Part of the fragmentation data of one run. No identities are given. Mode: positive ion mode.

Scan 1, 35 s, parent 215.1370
(215.1378 100), (196.1474 8), (86.1002 8), (82.0622 7), (133.0693 7), (102.9679 7), (156.0214 7), (147.0435 6), (198.0692 6), (114.0552 6), (130.0455 6), (185.0227 6), (196.1111 5), (197.0906 5), (149.0728 5), (164.9531 4)

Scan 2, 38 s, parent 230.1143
(230.1126 100), (184.1085 14), (205.9337 9), (174.1958 8), (159.0737 8), (196.1278 7), (213.1129 7), (118.0853 6), (141.0727 6), (84.9617 5), (139.0801 5), (161.0087 5), (176.0840 4), (203.9367 4), (219.0278 4)

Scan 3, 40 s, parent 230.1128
(230.1122 100), (113.9601 14), (118.0899 12), (211.1109 11), (90.0473 11), (141.1431 10), (228.1239 9), (138.1057 9), (158.1165 8), (88.0363 8), (111.0584 8), (140.9906 8), (184.1083 8), (131.0463 7), (195.8430 7), (200.0534 7), (212.1028 7), (213.1036 7), (155.0796 6), (222.9879 6), (145.9284 6), (186.0894 6), (186.1286 6), (150.9662 6), (185.9767 5), (163.9375 5)

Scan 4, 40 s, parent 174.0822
(174.0804 100), (132.0005 14), (170.0517 13), (123.0252 12), (130.1204 11), (129.1167 10), (87.0431 8), (131.9501 8), (136.9186 8)

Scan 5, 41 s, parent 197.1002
(96.0445 100), (197.1008 81), (101.0584 50), (97.0349 7), (128.9560 6)

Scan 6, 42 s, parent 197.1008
(96.0443 100), (197.1006 46), (101.0591 31), (83.0490 7), (97.0456 7), (102.0651 5)

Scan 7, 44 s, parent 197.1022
(96.0449 100), (197.1006 76), (101.0607 39), (174.9716 9), (140.9996 9), (156.0338 8), (83.0474 7), (168.0374 7), (195.0810 6), (138.0672 5), (173.9793 5)

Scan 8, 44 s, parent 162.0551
(162.0566 100), (144.0423 11), (134.0537 9), (150.0085 7), (144.0786 6), (135.0612 6), (134.9765 6), (125.0579 5), (112.0215 4), (129.9467 4), (153.9584 4)

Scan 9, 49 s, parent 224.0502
(162.0538 100), (206.0455 25), (163.0581 21), (206.0912 17), (116.0510 14), (141.9581 10), (205.9213 8), (137.0350 7), (165.0679 7), (144.9585 6), (172.0460 6), (207.1447 6), (183.9605 6), (176.9999 5), (182.9495 5), (94.1123 5), (191.9959 5), (150.0939 5), (178.0739 5), (207.0976 5), (174.0855 4), (203.8759 4)

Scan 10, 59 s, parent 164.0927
(120.0807 100), (164.0949 36), (107.0481 9), (77.0462 6), (149.0624 6), (119.0329 5), (150.0173 4), (120.9274 4)

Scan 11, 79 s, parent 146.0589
(146.0593 100), (122.0156 19), (128.0486 18), (135.0462 12), (109.0633 8), (135.0107 6), (100.1105 6), (117.0707 5), (128.9559 5)

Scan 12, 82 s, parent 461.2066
(242.1012 100), (243.0988 24), (253.0382 9), (241.1171 8), (412.9906 8), (461.2097 8), (152.0245 7), (423.1539 7), (284.9841 7), (363.0168 7), (307.9021 6), (244.0944 6), (382.0404 6), (142.9828 6), (276.0750 6), (425.1637 5), (372.9186 5), (220.0612 5), (430.9917 5)

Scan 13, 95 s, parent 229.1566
(229.1553 100), (163.9377 16), (132.0417 10), (186.9557 10), (199.9794 9), (141.0900 7), (183.1466 7), (186.0719 7), (187.1628 5)

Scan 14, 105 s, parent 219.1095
(217.1082 100), (219.1116 55), (196.9973 16), (174.9693 15), (178.9281 15), (179.1448 12), (200.0840 11), (145.0473 10), (209.0708 10), (200.0350 9)

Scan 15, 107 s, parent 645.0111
(645.0099 100), (329.0727 21), (375.4008 20), (373.0379 17), (535.1755 14), (470.9952 13), (574.9081 13), (495.9625 12), (367.8183 11), (389.1274 11), (392.9630 11), (472.0431 11), (570.0460 11), (544.5162 10), (548.7745 10), (377.9459 10), (351.9219 9), (558.6465 9)

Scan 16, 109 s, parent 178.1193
(178.1225 100), (119.0479 28), (158.9689 16), (126.0227 12), (114.9889 8), (132.0012 8), (121.0635 8), (114.9673 7)

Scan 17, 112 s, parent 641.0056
(471.9592 100), (472.1449 94), (133.9911 87), (624.2012 87), (568.0562 81), (193.0722 74), (323.9963 74), (403.4607 74), (639.2011 74), (160.8987 68), (270.9994 68), (385.9482 68), (185.0187 65), (365.9084 65), (539.5048 65), (596.1946 65), (626.2369 61), (343.9108 58), (443.7772 58), (582.0068 58), (320.9018 52)

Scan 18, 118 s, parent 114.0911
(114.0891 100), (108.9586 8), (100.9431 7), (79.0506 5)

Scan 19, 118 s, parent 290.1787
(144.1015 100), (290.1787 75), (126.0891 44), (154.0844 20), (183.0969 12), (158.1224 12), (145.0484 12), (209.9937 11), (125.9826 11), (153.0627 11), (288.2045 11), (136.0728 10), (145.1056 10), (181.0534 9), (182.0898 8), (189.1189 8), (227.1939 8), (271.1678 8), (155.0891 7), (131.0807 7), (151.0089 7), (209.1949 7), (271.2215 7), (157.0484 6)

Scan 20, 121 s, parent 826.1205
(622.0302 100), (205.0973 33), (188.0699 25), (206.1095 11), (623.0252 9), (146.0585 9), (147.0689 7), (224.0316 7), (373.9506 6), (611.1044 6), (189.0685 6), (316.9335 6), (644.0355 6), (247.9294 6), (453.1166 6), (547.9642 6), (625.0358 6), (144.0818 6), (435.1484 6), (440.0700 5), (554.6368 5), (720.0079 5), (695.0405 5), (333.9415 5), (743.1304 5), (221.0143 5), (269.9366 5), (788.9972 5), (172.9885 5), (416.9213 5), (559.1639 4)

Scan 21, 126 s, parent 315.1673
(315.1658 100), (283.1463 7), (119.0114 7), (152.0691 6), (153.1040 6), (111.0780 6), (85.0644 5), (146.0930 5), (285.0548 5), (297.1511 5), (263.2319 5), (182.0751 4), (198.0886 4), (290.0396 4), (187.1110 4), (211.2095 4), (216.0402 4), (236.1418 4), (243.0461 4), (177.0858 3), (213.1321 3), (227.0198 3), (87.0472 3)

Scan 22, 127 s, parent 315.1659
(315.1673 100), (187.1067 17), (128.0740 11), (226.1376 6), (112.0503 5), (212.1045 5), (222.0759 5), (297.1562 5), (172.0669 4), (256.1299 4), (147.1139 4), (262.0701 4), (106.0413 4), (119.0863 4), (215.1030 4), (209.0487 4), (205.0867 4), (230.8862 4), (313.1307 4), (227.1277 3), (253.1173 3), (136.0591 3), (238.0765 3), (146.0920 3), (205.1478 3), (207.9943 3), (233.1036 3), (288.1467 3), (172.0404 3), (83.8752 3), (201.1051 3), (151.1019 2), (101.0599 2), (220.9094 2), (236.0983 2), (263.9978 2)

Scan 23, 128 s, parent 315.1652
(315.1674 100), (187.1071 11), (313.1782 11), (198.0840 6), (268.1136 6), (180.0774 5), (313.1469 5), (86.0993 4), (128.0755 4), (221.0701 4), (230.0672 3), (223.1562 3), (174.1161 3), (122.0578 3), (288.0648 3), (296.1519 3), (297.0978 3), (116.0369 3), (298.1556 3), (164.0731 3), (177.0535 3), (259.1310 3), (78.0602 3), (122.0895 3), (251.1553 3), (205.0647 2), (278.0710 2), (195.1223 2), (264.9933 2), (101.0578 2), (201.1267 2), (313.2509 2), (116.0711 2), (161.1345 2), (129.0572 2), (263.1454 2)

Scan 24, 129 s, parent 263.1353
(261.1299 100), (263.1340 30)

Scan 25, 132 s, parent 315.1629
(315.1650 100), (278.1023 12), (87.0452 11), (270.0803 10), (133.0541 9), (291.0903 9), (290.1021 9), (176.8798 9), (222.1124 9), (232.0993 9), (131.0719 9), (221.0947 8), (195.1242 8), (297.0435 8), (137.9857 8), (242.0907 7), (175.0904 7), (251.1704 7), (101.0612 6), (263.1463 6), (196.1198 6), (152.0723 6), (249.0530 6), (171.1498 6), (301.1776 6), (292.0586 6), (146.0915 5), (278.0300 5), (223.1131 5), (256.0977 5), (281.1561 5), (135.0846 5), (225.1024 5), (253.0619 5), (170.1153 5), (296.0667 5)

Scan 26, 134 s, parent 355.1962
(355.1969 100), (253.1152 14), (159.1168 12), (235.1098 12), (205.1344 8), (339.8773 8), (291.0896 8), (222.1152 8), (240.1191 8), (270.9225 8), (295.0595 8), (296.0096 8), (353.1926 8), (191.1179 7), (197.1406 7), (266.0748 7), (337.1917 7), (353.1650 7), (312.9903 6), (319.0950 6), (320.1630 6), (321.1592 6), (255.1355 5), (280.0635 5), (329.2051 5)

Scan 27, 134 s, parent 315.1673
(315.1651 100), (175.0934 23), (263.1509 18), (87.0438 16), (187.1089 13), (297.1501 13), (137.0853 10), (313.1882 10), (282.9447 9), (309.0349 9), (96.0514 9), (113.0948 9), (261.1330 9), (313.1653 8), (114.0684 8), (127.0856 8), (279.1548 8), (257.0948 8), (177.1140 7), (231.1245 7), (158.0642 7), (133.0840 7), (197.0918 7), (260.0878 7), (269.1394 7), (281.1560 7), (131.0723 6), (244.0812 6), (287.0611 6), (297.0491 6), (137.0473 6), (145.0931 6), (163.0285 6), (170.9152 6), (225.0625 6), (250.0757 6)

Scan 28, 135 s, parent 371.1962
(369.1710 100), (369.1385 60), (239.1437 56), (225.1365 55), (211.1151 51), (367.0095 49), (359.2490 47), (351.1533 44), (352.1632 44), (353.1762 44), (152.0460 40), (268.1260 40), (342.0853 36), (141.0885 35), (171.0917 35), (244.0099 35), (161.1446 34), (332.9027 34), (142.0866 33), (225.0980 33), (320.1201 33), (237.0695 31), (245.1016 31), (271.1369 31), (355.1559 31), (155.8074 29), (233.8943 29), (309.1600 29), (126.0528 28), (179.0941 28), (199.1814 28), (163.0262 27), (224.9305 27), (229.1524 27), (239.1059 27), (250.1010 27)

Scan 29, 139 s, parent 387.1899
(387.1867 100), (297.1548 14), (316.0271 8), (259.1292 7), (107.0893 6), (230.1175 6), (153.1002 5), (363.8473 5), (115.0674 5), (381.0995 5), (96.0895 5), (340.2255 5), (369.1899 5), (130.0863 5), (140.0658 5), (365.0884 5), (367.0909 5), (194.0355 5), (237.1212 5), (361.2231 5), (385.1025 5), (169.0590 4), (273.2044 4), (303.1317 4), (367.0215 4), (328.1570 4), (255.1996 4), (385.2027 3), (357.1861 3)

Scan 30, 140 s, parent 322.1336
(320.1410 100), (319.1313 7), (277.0991 5)

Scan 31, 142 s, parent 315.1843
(297.1530 100), (103.0374 28), (89.0585 27), (175.0956 19), (251.1467 19), (177.1124 19), (131.0730 19), (279.1422 18), (191.0828 11), (147.0640 10), (269.1626 9), (251.0088 8), (299.1582 8), (298.1375 8), (297.1091 7), (313.1754 7), (87.0460 6), (134.0960 4), (313.1301 4), (201.0394 4), (207.1256 4), (236.1150 4), (272.0414 4), (275.0737 4)

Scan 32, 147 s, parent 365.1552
(365.1578 100), (363.1623 25), (346.1534 4), (255.1385 4), (261.0866 4), (132.0895 4), (213.0455 4), (326.0598 3), (301.1436 3), (194.0159 3), (121.0984 3), (270.0953 3), (319.1362 3), (275.1238 3), (182.0840 3), (209.0600 2), (250.1212 2), (299.0207 2), (108.0452 2), (206.9801 2), (211.1278 2), (130.0846 2), (239.1124 2), (247.1079 2), (257.1382 2), (277.1851 2), (350.1599 2), (159.0329 2), (305.1550 2), (363.0913 2), (336.0693 2), (274.0562 2), (306.1631 2), (329.1519 2), (330.0937 2), (347.1387 2)

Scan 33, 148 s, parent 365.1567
(363.1616 100), (365.1579 42), (305.1546 12)

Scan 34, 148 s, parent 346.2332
(327.2006 100), (133.0856 45), (89.0595 41), (328.2050 29), (177.1112 18), (344.2272 7), (221.1377 6)

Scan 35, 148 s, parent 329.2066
(133.0857 100), (89.0593 99), (327.2007 97), (177.1119 46), (134.0892 12), (283.1768 10), (221.1370 9), (239.1502 8), (90.0641 6), (178.1153 5), (87.0459 5)

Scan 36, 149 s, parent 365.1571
(363.1622 100), (365.1601 19), (305.1579 7)

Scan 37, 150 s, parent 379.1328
(377.1403 100), (379.1326 57), (186.0514 7), (319.1329 6), (207.0550 5), (367.8566 4)

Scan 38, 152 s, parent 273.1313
(273.1282 100), (101.0587 16), (138.0589 12), (213.0079 12), (128.1083 10), (166.0802 10), (246.0565 10), (257.0986 9), (175.0179 9), (199.0017 8), (236.0077 8), (130.0860 8), (120.0802 8), (156.0114 8), (113.1004 7), (255.0544 7), (209.0862 6), (244.0316 6), (85.0852 5), (236.1201 5), (156.0785 5)

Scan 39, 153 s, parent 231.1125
(231.1144 100), (158.0954 85), (214.0895 47), (168.0785 21), (130.0619 19), (159.1086 19), (157.0828 18), (143.0734 15), (188.0728 14), (227.0608 11), (102.0574 10), (202.0868 9), (144.0746 9), (124.0815 9), (184.9285 8), (145.0153 8), (215.0909 8), (170.0990 8), (146.0560 7), (162.9992 7), (187.1311 7), (196.0766 7), (145.0871 7), (154.0711 6), (165.9610 6), (169.0859 6), (144.0467 6), (209.0400 6), (197.0714 5)

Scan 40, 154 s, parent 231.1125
(231.1143 100), (158.0951 96), (214.0838 60), (188.0702 34), (159.0975 20), (155.0683 18), (117.0542 12), (144.0830 12), (105.0711 11), (213.1152 10), (142.0724 8), (170.1112 8), (139.0761 8), (156.0311 8), (196.0788 8), (168.0718 7), (154.0641 7), (149.0855 7), (168.0349 7), (215.0534 7), (86.0950 7), (118.0678 7), (213.1486 7), (157.1164 6), (168.1404 6), (188.0475 6), (179.1401 5), (167.0663 5), (181.1216 5), (193.8975 5), (170.0908 4), (186.1514 4)

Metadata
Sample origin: Homo sapiens
Mass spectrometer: maXis impact HD
This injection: extract: 90% ethanol-water; method: reverse-phase C18 LC-MS, maXis Impact HD qTOF; material: stool (fecal swab)
Title: American Gut Phase 1 - Metabolomics
